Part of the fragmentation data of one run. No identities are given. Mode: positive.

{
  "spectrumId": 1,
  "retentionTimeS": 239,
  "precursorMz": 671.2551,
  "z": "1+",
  "ms2": {"284.1851": 5,"355.1731": 7,"370.1071": 7,"412.1620": 6,"438.1421": 5,"455.2191": 36,"456.1040": 6,"465.2050": 8,"483.2451": 100,"484.2501": 20}
}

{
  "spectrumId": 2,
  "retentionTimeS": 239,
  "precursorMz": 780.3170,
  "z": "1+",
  "ms2": {"286.1240": 9,"432.1520": 9,"480.2041": 18,"496.0660": 7,"566.2731": 8,"591.3671": 9,"608.3871": 8,"609.1770": 7,"610.2540": 8,"611.2651": 8,"618.0681": 8,"635.2541": 9,"637.1671": 11,"653.2731": 9,"665.2601": 9,"713.2510": 12,"714.2370": 36,"715.2570": 20,"725.3580": 10,"726.3431": 36,"727.2480": 9,"743.2651": 50,"744.3101": 100,"745.2501": 39,"761.3340": 70,"762.2090": 97,"763.2510": 59,"772.2460": 14}
}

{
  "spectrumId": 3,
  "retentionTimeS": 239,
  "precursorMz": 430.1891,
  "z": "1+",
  "ms2": {"285.1891": 6,"286.1340": 7,"364.2341": 15,"381.1060": 9,"382.1451": 4,"385.1960": 8,"393.2271": 12,"394.1950": 14,"401.1340": 5,"411.2061": 23,"412.2010": 100,"413.1880": 16}
}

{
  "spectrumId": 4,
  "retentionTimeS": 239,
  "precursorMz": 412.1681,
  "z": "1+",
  "ms2": {"301.1960": 7,"364.1550": 100,"365.2050": 12,"376.1560": 13,"393.1971": 10,"394.1750": 43,"395.2171": 5}
}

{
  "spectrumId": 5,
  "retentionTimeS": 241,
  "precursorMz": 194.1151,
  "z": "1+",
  "ms2": {"70.0480": 7,"97.0981": 6,"98.0381": 6,"107.1321": 9,"122.1251": 32,"123.0201": 11,"123.9621": 5,"125.0781": 16,"134.1320": 7,"136.1390": 7,"137.0910": 7,"138.0920": 6,"146.0391": 21,"147.1591": 5,"148.0630": 12,"152.0680": 12,"158.0001": 6,"164.0621": 24,"165.0450": 11,"166.1251": 48,"167.1081": 35,"176.0671": 100,"177.1111": 6}
}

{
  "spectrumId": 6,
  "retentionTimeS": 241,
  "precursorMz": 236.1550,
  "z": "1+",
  "ms2": {"122.0791": 5,"145.9111": 6,"146.9891": 7,"148.1291": 5,"149.9560": 9,"160.0451": 11,"163.9901": 11,"172.0720": 7,"176.1161": 35,"177.0890": 15,"178.0560": 9,"188.0210": 12,"189.2131": 11,"189.9921": 18,"191.0361": 22,"192.1201": 49,"193.0981": 13,"194.1461": 61,"195.0720": 15,"200.0360": 21,"201.0661": 7,"206.0620": 27,"207.0241": 24,"208.1321": 59,"209.1251": 26,"217.1561": 26,"218.0601": 100,"219.0641": 53}
}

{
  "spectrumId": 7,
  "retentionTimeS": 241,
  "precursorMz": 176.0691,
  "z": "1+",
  "ms2": {"80.9950": 6,"81.9370": 5,"107.0360": 5,"108.9860": 4,"120.1160": 5,"120.9870": 14,"133.1401": 7,"134.0601": 50,"146.0751": 20,"147.1271": 6,"148.1181": 100,"149.0921": 20,"158.0181": 74,"159.0731": 14}
}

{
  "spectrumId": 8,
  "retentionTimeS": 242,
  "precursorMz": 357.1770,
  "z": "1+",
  "ms2": {"308.2010": 12,"309.1931": 100,"310.2471": 4,"311.0970": 7,"321.1400": 5,"338.1861": 7,"339.1781": 62,"340.1711": 6}
}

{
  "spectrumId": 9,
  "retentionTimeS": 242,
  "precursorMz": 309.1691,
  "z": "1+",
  "ms2": {"127.1291": 6,"150.0891": 88,"151.1071": 5,"164.0981": 18,"196.1271": 15,"210.1581": 97,"211.1640": 11,"263.1611": 100,"264.1871": 25,"291.1011": 6}
}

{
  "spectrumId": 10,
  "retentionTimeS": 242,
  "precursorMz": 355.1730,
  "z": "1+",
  "ms2": {"242.0951": 5,"254.0831": 5,"280.2121": 6,"307.1891": 100,"308.1710": 12,"309.1060": 7,"310.1151": 6,"319.2001": 10,"320.1891": 5,"337.2120": 26,"338.1481": 11}
}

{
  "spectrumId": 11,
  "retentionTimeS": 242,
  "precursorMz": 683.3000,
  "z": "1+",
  "ms2": {"438.2291": 8,"509.2421": 26,"510.1771": 7,"513.2661": 100,"514.2791": 18,"580.2690": 8,"608.3000": 75,"609.2930": 17}
}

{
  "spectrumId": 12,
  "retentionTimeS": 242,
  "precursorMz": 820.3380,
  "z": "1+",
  "ms2": {"286.2141": 12,"425.9781": 16,"478.1420": 23,"536.8521": 20,"576.7261": 13,"649.1541": 10,"656.6451": 15,"674.2770": 10,"676.8751": 10,"693.4821": 9,"704.2520": 14,"729.3580": 15,"738.8921": 21,"753.2621": 17,"754.3511": 26,"755.3350": 13,"757.1771": 10,"764.3751": 11,"767.2111": 18,"775.0700": 14,"783.2581": 23,"784.3531": 47,"785.2111": 49,"801.2350": 70,"802.3301": 100,"803.2750": 54,"804.2610": 11,"810.5930": 14}
}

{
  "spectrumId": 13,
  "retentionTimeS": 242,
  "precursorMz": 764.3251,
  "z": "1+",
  "ms2": {"269.1950": 7,"339.0750": 10,"356.1591": 4,"410.1150": 5,"412.4041": 4,"438.2261": 30,"439.2260": 4,"509.1160": 14,"533.5671": 6,"590.3350": 7,"594.3021": 29,"595.2311": 7,"608.2671": 99,"609.2421": 23,"610.0530": 4,"631.1220": 5,"631.9410": 5,"647.2670": 12,"649.2040": 5,"651.1620": 9,"665.2330": 33,"666.1740": 10,"697.3360": 6,"719.1880": 22,"736.3981": 100,"737.2891": 33,"746.3240": 66,"747.2780": 48}
}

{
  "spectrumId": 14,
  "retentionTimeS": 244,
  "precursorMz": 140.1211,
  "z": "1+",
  "ms2": {"84.0831": 97,"96.0651": 14,"112.0661": 43,"122.1121": 100,"123.0061": 10}
}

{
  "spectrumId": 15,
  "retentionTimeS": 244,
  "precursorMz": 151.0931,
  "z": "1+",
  "ms2": {"96.0630": 5,"106.1040": 4,"107.0530": 4,"108.0891": 8,"109.0251": 17,"110.0230": 6,"121.0580": 16,"122.0890": 23,"123.1051": 85,"124.0961": 17,"133.1241": 50,"134.0601": 100}
}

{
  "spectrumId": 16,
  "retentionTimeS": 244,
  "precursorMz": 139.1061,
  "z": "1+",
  "ms2": {"70.0151": 9,"83.1140": 11,"94.0740": 27,"95.9791": 4,"111.1021": 100,"112.1201": 25,"121.9830": 8}
}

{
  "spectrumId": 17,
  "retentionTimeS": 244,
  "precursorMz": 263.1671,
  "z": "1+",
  "ms2": {"99.0970": 14,"127.1031": 42,"132.1001": 6,"150.1141": 33,"152.0691": 8,"164.0811": 100,"165.0591": 5,"203.0540": 6,"216.0860": 4,"217.2121": 8,"218.1541": 21,"234.0671": 10,"235.1551": 9,"236.1360": 8,"244.1691": 8,"245.0541": 14,"246.0811": 10}
}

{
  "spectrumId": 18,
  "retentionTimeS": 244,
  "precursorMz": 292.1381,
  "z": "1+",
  "ms2": {"97.0990": 5,"175.1761": 5,"189.1501": 8,"198.0811": 5,"202.0731": 6,"204.1231": 5,"216.1111": 5,"220.0721": 5,"221.1190": 6,"225.1741": 5,"232.0760": 6,"243.0981": 8,"244.1141": 45,"245.0961": 13,"246.1081": 39,"247.0600": 17,"248.1081": 7,"249.0591": 8,"250.0731": 6,"255.9670": 5,"261.1031": 6,"262.0721": 9,"263.1091": 38,"264.1530": 100,"265.1190": 13,"273.0891": 43,"274.1271": 37,"275.1251": 15}
}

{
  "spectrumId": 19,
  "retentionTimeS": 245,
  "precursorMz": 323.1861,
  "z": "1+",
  "ms2": {"114.1381": 51,"115.0490": 7,"224.1321": 16,"225.0881": 7,"258.9810": 5,"277.1601": 87,"278.1201": 16,"305.1720": 100,"306.1520": 14}
}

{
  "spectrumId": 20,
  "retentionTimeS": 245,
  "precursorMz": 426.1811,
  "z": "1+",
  "ms2": {"256.0150": 9,"282.1991": 7,"296.0651": 8,"299.1660": 8,"311.1641": 16,"312.1490": 7,"336.1100": 9,"351.3221": 9,"359.2231": 13,"360.1671": 12,"361.2621": 10,"364.1920": 8,"379.1060": 14,"380.1371": 12,"381.0850": 12,"382.1610": 17,"383.1971": 10,"389.1310": 20,"390.1351": 10,"391.1730": 11,"394.1280": 8,"397.1801": 21,"398.2501": 14,"399.1100": 12,"407.2121": 56,"408.1770": 100,"409.1360": 64,"410.1081": 11}
}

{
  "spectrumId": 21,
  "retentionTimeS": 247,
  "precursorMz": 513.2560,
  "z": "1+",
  "ms2": {"228.1631": 6,"283.0840": 19,"286.1421": 6,"313.2610": 14,"341.1801": 17,"357.1230": 8,"368.2381": 12,"382.1671": 12,"396.1451": 76,"400.1641": 25,"414.1861": 6,"467.2081": 16,"468.2340": 15,"485.1931": 67,"486.1111": 6,"495.2391": 100,"496.1821": 14}
}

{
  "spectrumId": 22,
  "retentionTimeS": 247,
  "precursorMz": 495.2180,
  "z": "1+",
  "ms2": {"354.1091": 6,"382.1230": 65,"383.0810": 7,"393.1830": 4,"396.1670": 16,"408.2290": 12,"421.2060": 9,"450.2551": 8,"467.2010": 100,"468.2421": 15,"477.1831": 26,"478.1271": 7}
}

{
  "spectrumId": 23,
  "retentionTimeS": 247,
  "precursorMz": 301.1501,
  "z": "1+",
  "ms2": {"211.1251": 100,"212.1181": 17,"223.1301": 10,"241.1461": 23,"242.0800": 4,"247.0791": 10,"256.0661": 8,"265.1171": 19,"266.0521": 5,"282.1520": 5,"283.1511": 17,"284.1451": 6}
}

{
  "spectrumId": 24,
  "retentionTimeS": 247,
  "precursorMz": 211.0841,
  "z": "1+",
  "ms2": {"182.1021": 100,"183.0441": 32,"184.1271": 5,"205.1191": 7,"206.1500": 6}
}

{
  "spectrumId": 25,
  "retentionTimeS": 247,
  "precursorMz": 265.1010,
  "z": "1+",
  "ms2": {"195.0391": 4,"237.0030": 11,"247.0931": 100,"248.0201": 19}
}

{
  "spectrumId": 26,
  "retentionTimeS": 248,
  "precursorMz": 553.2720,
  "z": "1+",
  "ms2": {"189.1490": 22,"268.0791": 6,"286.0851": 62,"286.9980": 10,"343.1181": 100,"344.0921": 10,"365.2400": 9,"466.2380": 69,"467.2641": 22,"478.3260": 5,"479.3090": 4,"535.3010": 38,"536.3260": 7}
}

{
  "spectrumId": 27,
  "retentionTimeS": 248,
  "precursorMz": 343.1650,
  "ms2": {"127.0840": 22,"155.0781": 60,"189.0711": 100,"257.0441": 5,"268.1821": 34}
}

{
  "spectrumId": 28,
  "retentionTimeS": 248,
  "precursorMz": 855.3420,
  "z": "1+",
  "ms2": {"286.1591": 55,"287.0960": 5,"343.1820": 15,"433.2461": 6,"447.2120": 5,"477.2551": 13,"492.1831": 6,"504.2251": 9,"516.1390": 6,"534.2101": 13,"553.2471": 23,"554.3051": 6,"570.2720": 5,"631.2890": 6,"711.3530": 4,"735.2910": 4,"757.2761": 9,"758.3331": 4,"775.3230": 5,"777.2890": 5,"789.3220": 74,"790.3370": 27,"801.3240": 36,"802.3151": 16,"819.3260": 100,"820.3210": 29,"836.2560": 7,"837.3251": 7}
}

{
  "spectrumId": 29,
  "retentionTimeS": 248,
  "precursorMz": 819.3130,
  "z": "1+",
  "ms2": {"286.1331": 46,"287.0871": 7,"343.1050": 16,"415.1210": 5,"431.1521": 5,"433.1221": 9,"434.2610": 5,"449.2660": 8,"450.0000": 5,"459.3730": 5,"472.1951": 10,"473.4321": 6,"477.2090": 22,"498.3340": 12,"516.2361": 9,"534.1611": 21,"553.2370": 6,"554.2241": 8,"613.2161": 9,"631.2761": 7,"703.3070": 10,"704.2460": 7,"757.3380": 20,"758.4611": 12,"775.3160": 15,"800.5851": 8,"801.3041": 100,"802.3340": 33}
}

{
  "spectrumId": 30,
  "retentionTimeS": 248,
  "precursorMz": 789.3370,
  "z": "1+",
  "ms2": {"267.9920": 7,"286.1640": 100,"343.1070": 17,"375.2000": 17,"401.2480": 6,"404.0291": 7,"408.1260": 11,"419.3770": 28,"442.4070": 6,"443.0120": 8,"447.1450": 46,"460.1990": 16,"486.4060": 6,"504.1631": 85,"505.1481": 46,"553.1800": 13,"554.1750": 8,"572.2810": 5,"575.1010": 5,"583.0171": 9,"601.3351": 22,"602.4000": 7,"628.0420": 6,"743.3100": 7,"745.2231": 28,"746.2411": 11,"771.3020": 24,"772.6350": 7}
}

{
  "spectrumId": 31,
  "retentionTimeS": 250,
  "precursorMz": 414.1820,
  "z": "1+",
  "ms2": {"141.0981": 4,"169.0410": 14,"171.0911": 7,"244.1051": 89,"245.0081": 13,"268.1060": 6,"286.0961": 8,"300.1081": 4,"301.1841": 12,"311.1280": 16,"339.1261": 100,"340.1351": 18,"396.1530": 7}
}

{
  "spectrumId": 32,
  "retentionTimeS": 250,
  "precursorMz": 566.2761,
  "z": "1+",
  "ms2": {"286.0710": 10,"355.2301": 10,"383.2511": 10,"385.3591": 14,"396.1051": 22,"410.0681": 10,"416.3161": 13,"422.1560": 10,"437.3100": 10,"451.0890": 19,"476.1631": 10,"491.0950": 12,"500.1430": 16,"502.1110": 11,"505.2411": 10,"520.2090": 28,"521.1140": 26,"529.1600": 40,"530.1500": 11,"531.0580": 47,"537.1530": 13,"538.2770": 51,"539.1711": 27,"542.3571": 10,"547.2181": 100,"548.1551": 97,"549.1390": 69,"557.6030": 12}
}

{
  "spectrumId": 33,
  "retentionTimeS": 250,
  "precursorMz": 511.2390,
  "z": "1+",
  "ms2": {"226.0760": 4,"244.1100": 18,"268.2130": 11,"301.1790": 19,"339.1461": 19,"341.1050": 5,"396.1490": 9,"397.1131": 5,"408.2650": 13,"414.1741": 100,"415.1331": 19,"424.0821": 7,"436.1950": 19,"437.1320": 5,"454.1261": 4,"492.2110": 9,"493.2310": 11}
}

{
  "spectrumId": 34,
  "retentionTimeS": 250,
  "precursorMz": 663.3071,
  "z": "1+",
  "ms2": {"377.1001": 13,"378.2081": 7,"379.1891": 6,"420.2271": 10,"484.2080": 7,"492.3451": 12,"493.2531": 7,"510.3440": 6,"548.2090": 12,"549.2690": 17,"550.3231": 11,"561.2550": 6,"564.2271": 7,"588.2521": 15,"597.2501": 21,"598.1390": 11,"619.1360": 8,"626.2281": 19,"627.3860": 22,"628.1971": 13,"634.2191": 8,"635.2560": 15,"644.3151": 26,"645.2791": 100,"646.2211": 42,"647.1111": 7,"654.2040": 20,"655.3140": 7}
}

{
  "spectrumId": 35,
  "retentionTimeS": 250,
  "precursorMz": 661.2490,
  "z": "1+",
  "ms2": {"260.8961": 13,"377.0510": 18,"440.2081": 14,"446.1721": 21,"517.2181": 13,"518.1110": 12,"546.1130": 18,"547.1940": 10,"559.2170": 9,"571.6301": 9,"586.2700": 12,"587.1750": 14,"590.3511": 8,"595.2831": 27,"596.1221": 9,"597.2980": 10,"602.3071": 17,"604.2881": 9,"607.2360": 15,"619.4031": 12,"625.2530": 21,"626.1920": 11,"632.2590": 9,"633.3221": 16,"634.4781": 18,"643.2040": 100,"644.2330": 68,"652.8630": 21}
}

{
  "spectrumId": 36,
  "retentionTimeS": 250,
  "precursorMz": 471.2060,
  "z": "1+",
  "ms2": {"220.0961": 7,"252.1260": 8,"254.0950": 7,"314.0280": 5,"328.0311": 6,"359.1610": 5,"361.1790": 8,"393.1761": 5,"404.1220": 5,"405.1481": 6,"408.3291": 10,"411.2100": 7,"412.2281": 6,"423.1651": 10,"424.1081": 8,"425.1911": 5,"426.0601": 6,"434.1731": 7,"435.1700": 13,"436.0730": 7,"442.0321": 5,"443.1960": 7,"444.1041": 9,"452.2061": 78,"453.1701": 100,"454.1750": 43,"455.0981": 5,"462.2291": 4}
}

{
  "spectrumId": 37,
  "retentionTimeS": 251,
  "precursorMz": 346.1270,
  "ms2": {"220.1060": 19,"248.0861": 29,"310.1030": 17,"327.1360": 8,"328.1771": 100,"329.1371": 6}
}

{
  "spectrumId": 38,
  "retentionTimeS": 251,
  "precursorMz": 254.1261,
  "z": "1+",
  "ms2": {"96.9870": 13,"107.0731": 13,"108.0610": 22,"109.1051": 38,"110.1200": 8,"111.0571": 100,"115.1491": 19,"122.1271": 42,"123.0721": 7,"126.1070": 9,"136.1291": 19,"148.0241": 8,"150.0410": 8,"160.0770": 8,"161.0910": 10,"161.9680": 23,"164.0610": 26,"165.9990": 14,"176.0621": 34,"188.1851": 9,"188.9621": 12,"190.1611": 11,"193.9210": 9,"199.9870": 8,"208.0301": 13,"218.0661": 41,"218.8991": 9,"236.0971": 29}
}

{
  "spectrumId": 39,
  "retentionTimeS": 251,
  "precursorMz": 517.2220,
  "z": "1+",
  "ms2": {"357.0811": 8,"373.2180": 20,"375.0421": 11,"402.1760": 9,"403.2341": 18,"420.1341": 14,"451.2401": 29,"452.0981": 7,"455.3610": 7,"457.1960": 10,"458.2171": 8,"460.2071": 11,"463.2121": 16,"470.1181": 12,"472.2201": 7,"480.3271": 10,"481.2950": 49,"482.3021": 7,"485.7901": 7,"488.3611": 15,"489.2751": 7,"490.2650": 7,"492.7131": 9,"498.2031": 32,"499.2440": 100,"500.1920": 62,"501.1031": 7,"507.4991": 22}
}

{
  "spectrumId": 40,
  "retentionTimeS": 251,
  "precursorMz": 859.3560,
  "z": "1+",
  "ms2": {"478.3151": 6,"495.1890": 7,"535.2601": 17,"536.3920": 7,"550.2570": 6,"592.3030": 36,"593.2770": 7,"604.3440": 8,"621.2930": 21,"631.2661": 30,"632.3060": 14,"649.2810": 55,"650.2881": 24,"744.2831": 36,"745.2830": 21,"746.3140": 8,"762.2530": 52,"763.2300": 11,"772.2150": 6,"784.2090": 8,"802.6291": 6,"803.3490": 7,"813.1810": 6,"823.2970": 18,"831.3791": 24,"832.4341": 15,"841.3280": 100,"842.2531": 34}
}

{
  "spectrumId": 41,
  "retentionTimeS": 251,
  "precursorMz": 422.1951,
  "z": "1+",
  "ms2": {"155.0490": 5,"170.9260": 5,"211.1591": 8,"268.0730": 10,"309.2131": 6,"325.1511": 39,"337.0521": 5,"351.1030": 4,"364.1861": 4,"365.1181": 14,"377.1131": 6,"386.2570": 4,"393.2610": 5,"394.2170": 36,"395.0571": 6,"403.3051": 12,"404.2061": 100,"405.1701": 34}
}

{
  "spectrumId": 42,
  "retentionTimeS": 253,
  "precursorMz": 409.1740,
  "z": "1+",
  "ms2": {"265.1611": 14,"343.1641": 63,"373.1841": 6,"391.2250": 100}
}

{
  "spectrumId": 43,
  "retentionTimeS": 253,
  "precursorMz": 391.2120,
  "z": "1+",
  "ms2": {"343.1670": 100,"344.1190": 13,"355.1190": 4,"373.1811": 18,"374.1301": 5}
}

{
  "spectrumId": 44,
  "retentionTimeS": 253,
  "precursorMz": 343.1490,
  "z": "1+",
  "ms2": {"150.0901": 8,"171.0551": 9,"196.0531": 24,"198.1081": 40,"199.1261": 6,"244.0910": 11,"297.1701": 100,"298.1221": 24}
}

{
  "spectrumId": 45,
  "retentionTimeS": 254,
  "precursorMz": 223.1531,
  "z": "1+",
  "ms2": {"166.1441": 62,"177.1701": 100,"178.0980": 13,"205.1661": 23}
}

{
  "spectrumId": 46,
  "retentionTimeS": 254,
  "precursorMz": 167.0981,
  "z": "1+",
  "ms2": {"68.0871": 11,"69.9841": 20,"72.0801": 27,"100.0731": 19,"139.1650": 100}
}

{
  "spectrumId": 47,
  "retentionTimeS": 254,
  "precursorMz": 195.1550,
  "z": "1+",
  "ms2": {"68.0911": 7,"70.0941": 4,"72.0201": 100,"121.9991": 21,"125.1021": 8,"126.1501": 9,"135.1801": 11,"138.0860": 7,"139.0301": 4,"147.1281": 7,"149.1471": 23,"150.0670": 10,"151.0600": 15,"152.0721": 22,"153.0271": 18,"154.0971": 7,"166.0960": 10,"167.1121": 96,"168.0591": 26,"176.2141": 15,"177.1351": 69,"178.0930": 24}
}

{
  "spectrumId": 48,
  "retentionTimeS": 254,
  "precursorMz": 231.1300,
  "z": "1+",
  "ms2": {"120.0690": 5,"125.0860": 12,"136.0381": 100,"186.1330": 12,"202.2391": 7,"203.1101": 48,"204.0361": 9,"213.1060": 5,"214.0771": 7}
}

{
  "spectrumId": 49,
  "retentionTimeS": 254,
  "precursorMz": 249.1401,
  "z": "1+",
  "ms2": {"86.0491": 22,"136.1351": 100,"137.1230": 7,"186.0551": 6,"203.1521": 6,"204.1851": 25,"205.1350": 9,"220.0420": 8,"221.0711": 7,"230.1071": 9,"231.1301": 6,"232.0420": 8}
}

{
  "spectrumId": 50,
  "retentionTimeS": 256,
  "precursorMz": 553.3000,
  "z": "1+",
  "ms2": {"189.1591": 24,"268.0440": 8,"286.1350": 57,"287.1390": 15,"343.1830": 100,"344.1230": 11,"365.1261": 16,"466.2451": 77,"467.1711": 17,"478.2540": 15,"535.3671": 30,"536.3281": 9}
}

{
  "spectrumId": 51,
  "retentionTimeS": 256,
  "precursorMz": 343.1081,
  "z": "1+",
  "ms2": {"127.1600": 27,"155.0961": 58,"189.0671": 100,"268.2101": 27}
}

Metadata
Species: Trichophyton erinacei
Mass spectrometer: Orbitrap Fusion
Sample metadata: extract: HP-20 resin, acetone eluate; strain: IMI 101051; material: culture broth extract; medium: Sabouraud dextrose broth
Dataset: Dataset Creation from GNPS Molcular Networking
Accession: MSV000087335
